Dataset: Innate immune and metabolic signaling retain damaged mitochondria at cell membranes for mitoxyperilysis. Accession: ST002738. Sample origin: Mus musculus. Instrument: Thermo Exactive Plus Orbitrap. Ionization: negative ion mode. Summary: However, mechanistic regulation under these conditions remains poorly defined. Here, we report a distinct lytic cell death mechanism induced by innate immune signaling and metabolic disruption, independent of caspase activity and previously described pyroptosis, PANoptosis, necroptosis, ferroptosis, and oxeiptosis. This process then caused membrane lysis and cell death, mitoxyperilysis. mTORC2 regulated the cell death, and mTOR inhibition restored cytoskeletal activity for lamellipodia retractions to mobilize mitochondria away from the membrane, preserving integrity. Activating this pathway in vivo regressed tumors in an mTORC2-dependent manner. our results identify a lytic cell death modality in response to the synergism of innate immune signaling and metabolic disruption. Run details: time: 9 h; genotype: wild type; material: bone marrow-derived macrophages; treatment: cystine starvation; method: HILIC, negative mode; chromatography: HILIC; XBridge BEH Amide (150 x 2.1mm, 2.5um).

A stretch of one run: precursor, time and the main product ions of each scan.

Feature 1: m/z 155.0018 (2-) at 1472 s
59.0133(10000) 139.8923(9961) 134.5489(6681) 147.5587(6085) 163.1876(5383) 168.8156(5138) 72.9928(5075) 123.0529(4754) 141.5973(4636) 134.1811(4604) 143.3730(4538) 51.5983(4237) 71.3692(4125)

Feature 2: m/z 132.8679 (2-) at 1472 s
132.8680(10000) 115.0037(5684) 71.0135(2073) 72.9928(663) 89.0242(370) 59.0133(172)

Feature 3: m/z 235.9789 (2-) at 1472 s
59.0133(10000) 60.0167(2272) 131.9729(484)

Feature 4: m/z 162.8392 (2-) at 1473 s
162.8393(10000) 119.0503(161)

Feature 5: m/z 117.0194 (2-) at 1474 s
73.0291(10000) 117.0194(2493) 99.0088(971) 59.0133(352)

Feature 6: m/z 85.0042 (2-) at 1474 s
85.0042(10000) 57.9929(904) 75.0779(126) 77.3650(121) 100.6152(119) 58.1401(118) 79.3400(113) 77.1204(113) 69.8744(111) 95.4997(108) 93.7379(103) 86.8067(103) 94.4061(102) 60.3034(100) 53.6446(87)

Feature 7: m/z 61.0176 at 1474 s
61.0176(10000) 60.9881(667) 60.9926(332)

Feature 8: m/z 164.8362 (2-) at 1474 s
164.8362(10000) 93.0344(117) 120.9149(101) 134.8948(84) 123.3835(84) 91.6324(83) 171.1348(82) 125.9445(81) 98.8831(71) 71.7730(71) 73.1155(70) 148.3184(70) 119.0850(69) 61.6166(67) 115.0291(67) 79.2178(66) 83.9091(65) 69.4505(65) 68.3404(62) 80.0922(62) 58.4453(61)

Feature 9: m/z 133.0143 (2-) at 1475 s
115.0037(10000) 133.0144(4855) 71.0135(3898) 72.9927(803) 89.0243(588) 88.9540(236) 59.0134(220) 76.9696(213)

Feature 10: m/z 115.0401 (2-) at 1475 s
71.0498(10000) 115.0401(6064) 73.0404(1128) 59.0133(663) 97.0295(585) 71.0135(451) 85.0043(310) 54.3709(270) 70.7236(262) 54.5063(252) 79.8244(250) 53.5743(238) 50.7382(232) 88.3930(228) 55.7985(225) 73.7953(224) 54.0495(206) 67.5058(203)

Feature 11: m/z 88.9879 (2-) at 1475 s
59.0133(10000) 60.9926(4411) 88.9880(3298) 91.6324(735) 75.1678(585) 50.7783(577) 62.9946(514)

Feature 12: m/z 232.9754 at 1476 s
59.0133(10000) 188.9857(659)

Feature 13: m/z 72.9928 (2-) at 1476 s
72.9928(10000) 77.8112(125) 58.4769(122) 87.1910(120) 59.7029(110) 65.6201(109) 57.4310(106) 63.1077(98)

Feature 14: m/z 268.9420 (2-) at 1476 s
226.9317(10000) 166.9106(9385) 208.9213(6694) 164.9313(4131) 184.9212(3381) 182.9419(1392) 59.0133(275)

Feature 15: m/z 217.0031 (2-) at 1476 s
59.0133(10000) 174.9926(4180) 217.0034(1036)

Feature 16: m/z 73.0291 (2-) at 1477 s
73.0291(10000) 78.5420(123) 87.5945(119) 76.1862(115) 65.4479(115) 55.8526(113) 76.7117(113) 63.9009(110) 57.3952(107) 50.9398(98)

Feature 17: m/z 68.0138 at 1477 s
68.0138(10000) 50.0030(5835) 65.9981(221)

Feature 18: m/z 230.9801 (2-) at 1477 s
59.0133(10000) 186.9904(600)

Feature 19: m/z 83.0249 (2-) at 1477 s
83.0249(10000) 65.0141(931) 68.0012(436) 87.9202(364) 103.4305(360) 91.4398(352) 103.2940(327) 57.2354(327) 62.8901(319) 50.1383(317) 51.8534(313) 52.0863(301) 61.4786(299) 52.1997(297) 56.9138(293)

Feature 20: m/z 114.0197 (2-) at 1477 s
96.0091(10000) 72.9927(3279) 114.0197(3162) 72.0087(740) 52.0186(668) 122.7296(554) 96.7496(484) 75.7852(470) 118.9294(410) 132.3888(406) 66.4664(406) 124.5949(405) 85.1732(396) 63.7834(392) 67.6620(386) 71.3563(383) 60.6937(377) 106.3387(376) 59.4420(344) 60.3166(339) 65.4205(339) 64.0938(327)

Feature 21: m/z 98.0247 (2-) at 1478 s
98.0248(10000) 91.6334(107) 100.2864(76) 59.8073(62) 75.4179(60) 59.1597(59) 58.6234(59) 57.5540(57) 62.9895(56) 63.0806(53)

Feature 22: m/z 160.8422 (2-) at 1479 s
160.8423(10000) 145.8908(184)

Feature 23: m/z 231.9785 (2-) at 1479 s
59.0133(10000) 187.9888(704)

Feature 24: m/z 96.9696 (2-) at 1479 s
78.9588(10000) 96.9696(2241)

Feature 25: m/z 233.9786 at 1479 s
59.0133(10000) 60.0167(3203) 189.9891(614)

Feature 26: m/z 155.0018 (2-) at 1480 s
139.8924(10000) 91.6329(4551) 137.0603(4093) 113.0607(3974) 128.8230(3752) 128.8379(3711) 83.4558(3435) 78.8114(3391) 83.4430(3287) 53.1625(3281) 87.9161(3269) 67.1245(3259) 58.2660(3151) 69.0902(3149) 56.8105(2906)

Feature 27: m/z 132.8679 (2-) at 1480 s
132.8680(10000) 115.0038(6567) 71.0135(2661) 72.9928(762) 89.0243(602) 59.0133(176)

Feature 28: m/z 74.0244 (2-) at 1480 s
74.0244(10000) 57.9929(5312) 58.0054(696) 80.9726(298) 62.0266(293) 94.5458(284) 80.5487(261) 51.8049(236)

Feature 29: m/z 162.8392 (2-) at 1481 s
162.8393(10000) 119.0501(116)

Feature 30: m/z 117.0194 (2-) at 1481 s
73.0291(10000) 117.0194(2932) 99.0088(1034) 59.0133(369)

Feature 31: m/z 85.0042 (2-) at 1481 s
85.0042(10000) 57.9928(786) 70.7608(115) 75.2640(114) 71.8859(114) 66.7205(111) 104.1269(108) 62.5884(101) 54.6177(98) 52.6320(91) 51.5973(91) 50.9307(87)

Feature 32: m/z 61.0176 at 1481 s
61.0176(10000) 60.9881(675) 60.9926(307)

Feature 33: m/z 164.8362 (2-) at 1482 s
164.8363(10000) 118.8992(107) 120.9149(91) 125.5218(91) 172.0333(90) 177.0188(83) 69.6602(81) 106.6879(79) 51.6006(79) 153.4859(76) 84.6338(75) 58.6519(74) 51.9369(72) 126.5168(71) 68.6967(70) 86.5446(68) 67.2775(68) 83.1618(66) 110.0417(66) 73.2801(63) 58.9075(62) 58.9325(61) 72.6221(60) 58.6151(59) 58.1281(59) 55.2818(56) 51.9309(55) 59.6488(52)

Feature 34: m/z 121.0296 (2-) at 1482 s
121.0296(10000) 93.0346(433) 50.7012(106) 112.7542(106) 60.7123(101) 77.5524(101) 84.9729(98) 90.4586(93) 101.6706(92) 83.1914(91) 53.2746(91) 102.6331(91) 75.6136(90) 51.8748(88) 70.0552(87) 53.5392(80) 60.5276(79)

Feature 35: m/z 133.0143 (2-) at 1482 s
115.0037(10000) 71.0135(4458) 133.0143(4089) 72.9927(840) 89.0242(662) 88.9541(274) 75.0084(229) 59.0133(210)

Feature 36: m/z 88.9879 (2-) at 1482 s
59.0133(10000) 60.9926(4325) 88.9879(2114) 71.0134(540) 100.1580(503) 97.9104(480) 59.9748(445) 82.1458(443) 60.6347(362) 53.1417(329) 53.3607(327)

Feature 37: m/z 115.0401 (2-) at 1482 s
71.0499(10000) 115.0402(7217) 59.0132(1698) 97.0295(1240) 71.0135(780) 73.0404(740) 73.0290(417) 122.2935(360) 121.0936(345) 126.2791(338) 131.5621(318) 123.6921(309) 91.7855(267) 75.8354(265) 75.2392(258) 53.3213(254) 69.9026(251) 50.9394(226)

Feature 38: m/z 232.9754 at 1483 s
59.0133(10000) 188.9857(675)

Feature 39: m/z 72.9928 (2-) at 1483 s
72.9928(10000) 59.4723(98) 89.4266(95) 88.8189(88) 56.7883(81) 63.8255(79)

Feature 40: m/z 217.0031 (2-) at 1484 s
59.0133(10000) 174.9926(3953) 217.0033(851)

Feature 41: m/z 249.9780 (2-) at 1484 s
130.9438(10000) 165.9571(7632) 145.9673(5747) 147.9465(2729) 189.9571(2668) 207.9675(2457) 59.0133(1642) 129.9358(318)

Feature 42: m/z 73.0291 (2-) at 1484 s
73.0291(10000) 65.5592(115) 61.5149(110) 57.6589(105) 69.7224(104) 68.6840(102) 69.4758(100) 70.2101(98)

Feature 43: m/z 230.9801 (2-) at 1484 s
59.0133(10000) 186.9902(757)

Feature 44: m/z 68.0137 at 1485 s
68.0137(10000) 50.0030(5493) 65.9981(209)

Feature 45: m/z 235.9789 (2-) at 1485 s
59.0133(10000) 60.0167(2839) 132.9761(249) 131.9729(233) 191.9843(229) 176.9666(201)

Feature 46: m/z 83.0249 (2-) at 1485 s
83.0248(10000) 65.0140(911) 81.0343(818) 91.7244(487) 98.7443(478) 84.5474(470) 68.0012(461) 75.4784(442) 69.7871(441) 79.2958(434) 90.5908(417) 97.6322(411) 61.6362(381) 71.5557(363) 57.0635(362)

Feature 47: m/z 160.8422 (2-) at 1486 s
160.8423(10000) 145.8909(206)

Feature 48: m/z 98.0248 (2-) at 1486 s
98.0248(10000) 60.7784(72) 91.6323(72) 74.5209(67) 103.9503(65) 94.4757(63) 50.4971(60) 50.7289(60) 60.4848(60)

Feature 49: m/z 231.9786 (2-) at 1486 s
59.0133(10000) 187.9888(829)

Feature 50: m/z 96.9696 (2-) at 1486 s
78.9588(10000) 96.9696(2339)

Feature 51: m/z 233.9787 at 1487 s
59.0133(10000) 60.0167(3225) 189.9891(626)
